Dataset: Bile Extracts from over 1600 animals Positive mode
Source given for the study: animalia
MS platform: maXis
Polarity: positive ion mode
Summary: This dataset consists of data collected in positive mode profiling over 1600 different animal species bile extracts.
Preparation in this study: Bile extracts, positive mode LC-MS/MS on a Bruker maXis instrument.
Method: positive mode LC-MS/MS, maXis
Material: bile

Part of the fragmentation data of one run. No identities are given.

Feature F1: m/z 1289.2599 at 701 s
355.071:27 359.031:15 371.105:21 429.089:16 445.110:13 1285.234:11 1285.304:21 1286.273:40 1287.253:100 1289.267:74

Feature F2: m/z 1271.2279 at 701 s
167.065:14 225.044:15 239.064:10 239.098:16 510.103:11 1135.263:18 1137.286:16 1138.250:20 1202.701:11 1271.224:100

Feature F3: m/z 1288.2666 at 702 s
137.004:7 239.092:9 371.108:8 429.095:8 541.111:11 1285.171:8 1285.292:42 1286.245:40 1286.286:44 1288.267:100

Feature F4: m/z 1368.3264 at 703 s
359.058:35 467.105:36 541.119:100 542.122:48 543.121:34 615.145:22 803.175:23 1299.347:21 1300.347:29 1301.342:34

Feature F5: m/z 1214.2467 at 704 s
239.095:3 415.033:2 1077.296:2 1210.990:2 1211.151:4 1211.266:36 1211.798:2 1212.006:3 1212.268:42 1214.248:100

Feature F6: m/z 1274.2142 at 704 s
225.037:4 343.934:4 1135.290:7 1136.264:10 1138.204:5 1138.283:6 1271.237:34 1272.084:7 1272.235:51 1274.215:100

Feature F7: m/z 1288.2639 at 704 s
239.080:7 467.104:9 541.091:9 541.129:29 542.125:7 615.125:8 1225.341:9 1285.290:29 1286.273:34 1288.268:100

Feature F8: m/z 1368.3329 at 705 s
359.053:24 467.102:33 541.121:100 542.127:53 543.118:38 615.141:27 616.147:18 803.180:19 1300.325:32 1301.325:22

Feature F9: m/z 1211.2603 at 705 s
221.086:8 222.094:7 225.041:11 239.099:14 418.033:5 544.123:5 818.003:7 821.975:6 1141.256:6 1211.260:100

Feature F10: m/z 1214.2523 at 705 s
239.098:3 240.098:2 359.040:2 1210.264:2 1210.919:2 1211.026:3 1211.261:39 1212.009:5 1212.259:62 1214.241:100

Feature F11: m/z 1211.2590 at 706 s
167.053:10 221.090:6 225.056:6 239.095:16 240.092:13 299.062:5 355.046:8 373.089:7 1075.275:6 1211.262:100

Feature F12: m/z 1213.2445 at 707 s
167.056:3 225.046:2 239.097:3 240.090:2 355.049:2 818.960:2 1210.977:3 1211.059:6 1211.251:58 1213.245:100

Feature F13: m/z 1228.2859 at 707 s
135.025:9 239.063:6 239.098:5 355.073:6 639.075:6 1225.204:9 1225.292:26 1226.052:5 1226.308:49 1228.279:100

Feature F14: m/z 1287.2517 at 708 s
239.092:8 270.974:5 287.043:5 357.072:6 615.128:8 1285.130:6 1285.255:29 1287.261:100

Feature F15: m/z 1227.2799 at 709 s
167.053:7 239.092:13 241.095:5 285.028:5 298.076:6 299.054:7 356.064:6 1225.233:16 1225.296:24 1227.274:100

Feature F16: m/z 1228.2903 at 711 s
241.094:5 297.093:5 299.074:6 355.066:6 565.085:7 639.093:13 699.068:6 1225.301:14 1226.312:29 1228.288:100

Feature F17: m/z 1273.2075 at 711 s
615.131:8 1135.274:11 1136.265:8 1137.257:16 1138.263:14 1270.280:8 1271.166:30 1271.235:41 1271.335:13 1273.225:100

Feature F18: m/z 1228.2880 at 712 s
167.055:6 239.094:5 567.077:4 639.090:6 996.117:5 1225.243:10 1225.310:17 1226.254:16 1226.326:25 1228.292:100

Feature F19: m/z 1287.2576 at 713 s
97.078:5 239.101:11 299.047:6 357.062:5 429.073:6 802.968:5 1284.315:6 1285.187:8 1285.274:29 1287.268:100

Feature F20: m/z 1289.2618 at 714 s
371.099:7 541.074:5 541.129:9 639.103:6 1285.195:6 1285.311:14 1286.280:21 1287.084:7 1287.254:86 1289.264:100

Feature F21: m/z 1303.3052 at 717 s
239.030:6 355.075:7 359.057:9 1210.117:6 1299.319:21 1300.331:39 1301.058:9 1301.175:11 1301.317:56 1303.292:100

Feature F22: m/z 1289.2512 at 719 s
239.097:5 299.064:6 615.143:5 1285.274:11 1286.082:5 1286.275:31 1287.026:10 1287.167:26 1287.245:93 1289.250:100

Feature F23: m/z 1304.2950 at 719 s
136.997:13 1299.229:11 1299.328:18 1300.269:10 1300.344:24 1301.074:14 1301.320:55 1302.179:11 1302.298:68 1304.285:100

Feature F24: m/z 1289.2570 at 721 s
118.086:4 132.104:4 285.040:4 729.169:4 1285.180:4 1285.250:11 1286.256:25 1286.985:5 1287.269:77 1289.253:100

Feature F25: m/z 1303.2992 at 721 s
239.089:12 430.092:7 431.088:7 1165.222:7 1299.331:19 1300.090:8 1300.324:36 1301.155:14 1301.325:65 1303.299:100

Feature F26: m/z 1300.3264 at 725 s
239.094:15 240.076:10 299.067:12 355.065:16 359.029:11 371.084:15 372.079:10 373.089:14 566.886:13 1300.338:100

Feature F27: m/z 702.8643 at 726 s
140.971:2 141.848:2 158.965:31 226.885:2 226.950:100 227.959:3 228.947:2 294.938:8 362.919:13

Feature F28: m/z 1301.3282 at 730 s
158.965:10 226.948:21 270.983:4 294.930:4 362.927:5 430.916:4 624.854:5 760.815:4 1299.332:72 1301.328:100

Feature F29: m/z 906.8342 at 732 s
158.967:13 226.953:100 227.953:3 294.937:10 362.926:33 430.918:30 498.905:9 566.893:7 634.893:3

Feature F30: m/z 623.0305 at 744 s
331.954:18 393.970:26 413.974:25 455.989:22 475.989:33 477.989:41 540.005:100 541.005:16 558.014:34 623.034:96

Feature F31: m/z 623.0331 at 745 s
290.927:14 393.969:24 413.979:17 415.970:15 455.987:18 475.990:22 477.987:41 540.006:100 558.017:29 623.028:90

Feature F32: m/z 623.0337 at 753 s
331.954:12 393.969:21 413.976:14 415.971:13 455.987:20 475.993:23 477.988:39 540.006:100 558.015:29 623.032:81

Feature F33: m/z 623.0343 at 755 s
331.955:12 393.969:26 413.978:16 415.972:13 455.988:21 475.997:24 477.991:35 540.006:100 558.017:34 623.031:81

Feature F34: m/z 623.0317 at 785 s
331.953:12 393.970:24 413.979:15 415.972:15 455.988:20 475.994:25 477.991:39 540.007:100 558.016:33 623.033:94

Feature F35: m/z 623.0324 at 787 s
331.953:15 393.970:24 413.977:14 455.989:21 475.996:24 477.990:41 540.007:100 541.011:14 558.017:36 623.032:91

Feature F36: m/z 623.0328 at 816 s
331.954:11 393.969:20 413.976:15 415.967:13 455.990:22 475.989:20 477.988:39 540.005:90 558.015:32 623.032:100

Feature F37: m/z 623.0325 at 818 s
331.952:14 393.970:26 413.974:16 415.975:15 455.988:24 475.992:24 477.989:44 540.006:100 558.017:39 623.032:90

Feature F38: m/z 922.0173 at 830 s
301.151:15 713.974:5 922.018:100
